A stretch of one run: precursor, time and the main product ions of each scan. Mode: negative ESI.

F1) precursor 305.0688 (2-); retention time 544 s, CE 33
+++, >20%: 59.0139, 99.0565, 128.0352, 141.0168, 143.0461, 272.0892, 305.0686, 338.0490
++, 5-20%: 57.5741, 74.0248, 143.4447, 160.0067, 165.2497, 169.0620, 175.0182, 179.0466, 202.0794, 210.0893, 254.0783, 408.1847, 467.4753

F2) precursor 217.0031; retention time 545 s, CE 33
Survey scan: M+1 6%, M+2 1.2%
+++, >20%: 59.0139, 174.9925, 217.0031

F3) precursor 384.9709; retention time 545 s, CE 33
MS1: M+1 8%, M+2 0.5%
+++, >20%: 168.9896, 202.0784
++, 5-20%: 57.4494, 67.8075, 69.6100, 125.1645, 145.6872, 214.6654

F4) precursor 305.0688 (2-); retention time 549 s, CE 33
+++, >20%: 59.0138, 74.0249, 128.0352, 141.0168, 143.0463, 272.0892, 305.0686
++, 5-20%: 58.0300, 59.0170, 61.9885, 68.8109, 70.8393, 82.0405, 82.7473, 85.7995, 99.0567, 112.0395, 143.2931, 150.5701, 153.0666, 179.0469, 210.0882, 254.0789, 338.0484, 499.8309

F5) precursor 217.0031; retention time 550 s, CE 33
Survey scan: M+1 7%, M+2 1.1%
+++, >20%: 59.0138, 174.9925, 217.0031

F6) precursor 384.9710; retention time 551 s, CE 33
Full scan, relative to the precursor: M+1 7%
+++, >20%: 168.9892
++, 5-20%: 86.0825, 202.0795, 203.0858, 206.2586, 246.1664, 276.7674, 384.9701

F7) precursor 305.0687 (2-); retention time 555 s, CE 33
+++, >20%: 141.0168, 202.0788, 203.0862
++, 5-20%: 59.0139, 128.0351, 143.0457, 201.0723, 272.0893, 305.0692
+, <5%: 74.0250, 210.0889, 223.0214

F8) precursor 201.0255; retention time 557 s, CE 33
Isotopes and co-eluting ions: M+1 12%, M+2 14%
+++, >20%: 59.0138, 201.0254
+, <5%: 157.0357, 159.0148

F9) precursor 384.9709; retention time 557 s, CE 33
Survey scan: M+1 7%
+++, >20%: 168.9894, 202.0788, 203.0869
++, 5-20%: 61.9886, 168.8117, 201.0721, 294.7465

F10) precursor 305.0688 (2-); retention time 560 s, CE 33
+++, >20%: 59.0139, 128.0354, 141.0169, 143.0461, 202.0790, 272.0893, 305.0692
++, 5-20%: 60.4227, 86.0246, 88.5166, 127.7186, 168.8902, 203.0847, 210.0894, 253.0439, 254.0795, 315.4819, 338.0472, 465.0339

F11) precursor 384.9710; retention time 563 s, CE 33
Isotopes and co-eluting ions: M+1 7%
+++, >20%: 168.9890, 202.0789
++, 5-20%: 286.9684, 384.9765

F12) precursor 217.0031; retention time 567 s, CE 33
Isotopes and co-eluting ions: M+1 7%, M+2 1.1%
+++, >20%: 59.0139, 174.9924, 217.0031

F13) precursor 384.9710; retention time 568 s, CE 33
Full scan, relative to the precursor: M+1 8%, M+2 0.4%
+++, >20%: 168.9893, 202.0796
++, 5-20%: 67.2891, 70.0506, 123.5433

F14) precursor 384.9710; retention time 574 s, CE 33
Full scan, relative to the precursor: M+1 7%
+++, >20%: 168.9900, 202.0788, 203.0874
++, 5-20%: 81.0805, 201.0712, 249.0797

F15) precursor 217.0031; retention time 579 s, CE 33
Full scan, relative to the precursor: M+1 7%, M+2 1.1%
+++, >20%: 59.0139, 174.9925, 217.0031

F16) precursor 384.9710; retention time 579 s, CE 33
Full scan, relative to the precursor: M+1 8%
+++, >20%: 168.9893, 202.0792
++, 5-20%: 72.0435, 195.0412, 203.0847

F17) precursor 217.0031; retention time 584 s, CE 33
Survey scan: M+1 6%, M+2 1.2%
+++, >20%: 59.0139, 174.9926, 217.0032

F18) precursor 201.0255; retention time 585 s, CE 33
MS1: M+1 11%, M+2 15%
+++, >20%: 59.0139, 201.0256
++, 5-20%: 157.0356
+, <5%: 159.0151

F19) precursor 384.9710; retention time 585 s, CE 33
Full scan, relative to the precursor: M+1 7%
+++, >20%: 168.9893, 202.0786
++, 5-20%: 203.0865, 309.8933

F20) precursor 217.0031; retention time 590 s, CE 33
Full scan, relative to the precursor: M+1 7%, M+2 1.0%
+++, >20%: 59.0139, 174.9926, 217.0032

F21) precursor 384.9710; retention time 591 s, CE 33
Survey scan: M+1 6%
+++, >20%: 168.9894, 202.0790
++, 5-20%: 134.1733, 203.0855, 211.9170, 283.2360, 308.0791, 376.7681

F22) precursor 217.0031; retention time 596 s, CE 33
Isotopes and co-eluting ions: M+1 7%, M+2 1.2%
+++, >20%: 59.0138, 174.9926, 217.0031

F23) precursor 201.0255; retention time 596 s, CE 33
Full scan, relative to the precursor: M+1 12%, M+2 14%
+++, >20%: 59.0138, 201.0255
+, <5%: 157.0360, 159.0149

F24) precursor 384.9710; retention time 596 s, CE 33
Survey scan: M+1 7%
+++, >20%: 168.9893, 202.0789
++, 5-20%: 142.0839, 165.0396, 166.0183, 183.9010, 203.0886

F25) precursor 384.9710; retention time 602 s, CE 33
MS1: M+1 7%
+++, >20%: 168.9895, 202.0788, 203.0866
++, 5-20%: 201.0712

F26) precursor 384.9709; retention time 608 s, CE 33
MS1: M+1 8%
+++, >20%: 168.9892, 202.0788, 203.0866
++, 5-20%: 201.0702

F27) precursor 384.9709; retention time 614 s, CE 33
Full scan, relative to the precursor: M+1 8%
+++, >20%: 168.9894, 202.0784, 203.0852
++, 5-20%: 119.0257, 201.0703

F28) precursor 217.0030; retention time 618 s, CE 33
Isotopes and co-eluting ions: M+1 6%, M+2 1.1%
+++, >20%: 59.0139, 174.9925, 217.0031

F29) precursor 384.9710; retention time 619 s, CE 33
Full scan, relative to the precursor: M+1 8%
+++, >20%: 168.9896, 202.0793
++, 5-20%: 74.9732, 175.0590, 203.0844, 240.1079, 318.6561

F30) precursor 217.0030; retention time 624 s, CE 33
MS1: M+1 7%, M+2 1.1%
+++, >20%: 59.0138, 174.9925, 217.0031

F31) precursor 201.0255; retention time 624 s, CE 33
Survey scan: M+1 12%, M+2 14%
+++, >20%: 59.0138, 201.0255
++, 5-20%: 157.0349

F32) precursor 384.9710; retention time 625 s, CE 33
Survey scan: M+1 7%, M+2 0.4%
+++, >20%: 168.9893
++, 5-20%: 54.9789, 55.9019, 115.0441, 202.0797, 384.9730

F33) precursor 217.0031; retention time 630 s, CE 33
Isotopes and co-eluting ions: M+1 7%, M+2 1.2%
+++, >20%: 59.0138, 174.9924, 217.0030

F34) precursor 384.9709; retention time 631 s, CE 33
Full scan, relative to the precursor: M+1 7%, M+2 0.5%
+++, >20%: 168.9894
++, 5-20%: 52.3846, 67.3830, 129.5726, 202.0787, 355.4987

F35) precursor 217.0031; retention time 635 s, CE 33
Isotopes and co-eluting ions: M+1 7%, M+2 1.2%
+++, >20%: 59.0139, 174.9925, 217.0031

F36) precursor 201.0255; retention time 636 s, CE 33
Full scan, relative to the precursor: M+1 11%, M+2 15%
+++, >20%: 59.0138, 201.0256
+, <5%: 157.0358

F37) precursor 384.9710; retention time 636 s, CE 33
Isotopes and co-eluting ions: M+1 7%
+++, >20%: 168.9893
++, 5-20%: 203.0862, 204.9704, 241.9773

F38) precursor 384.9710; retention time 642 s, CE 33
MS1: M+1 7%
+++, >20%: 168.9900, 201.0709, 202.0788, 203.0867
+, <5%: 161.9423, 254.1005

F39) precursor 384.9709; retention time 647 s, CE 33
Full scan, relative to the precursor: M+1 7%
+++, >20%: 168.9893, 201.0707, 202.0788, 203.0874
+, <5%: 202.0545

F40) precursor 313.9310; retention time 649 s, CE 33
+++, >20%: 61.9884, 201.0712, 202.0788, 203.0867

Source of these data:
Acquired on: Thermo Orbitrap Exploris 120
Study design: Tests whether loss of TIGAR in intestinal epithelium changes glycolysis and pentose phosphate pathway metabolites in mouse colon. Colon tissue from floxed control and epithelium-specific TIGAR knockout mice was compared with and without DSS-induced colitis, 3 mice per group.
Run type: pooled QC
This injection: material: Colon; chromatography: HILIC; ACQUITY UPLC BEH Amide (150 x 2.1 mm, 1.7 μm)
Project: The colon tissues from TIGARf/f mice,DSS-induced TIGARf/f mice,TIGARf/fVil1-Cre mice and DSS-induced TIGARf/fVil1-Cre mice
Repository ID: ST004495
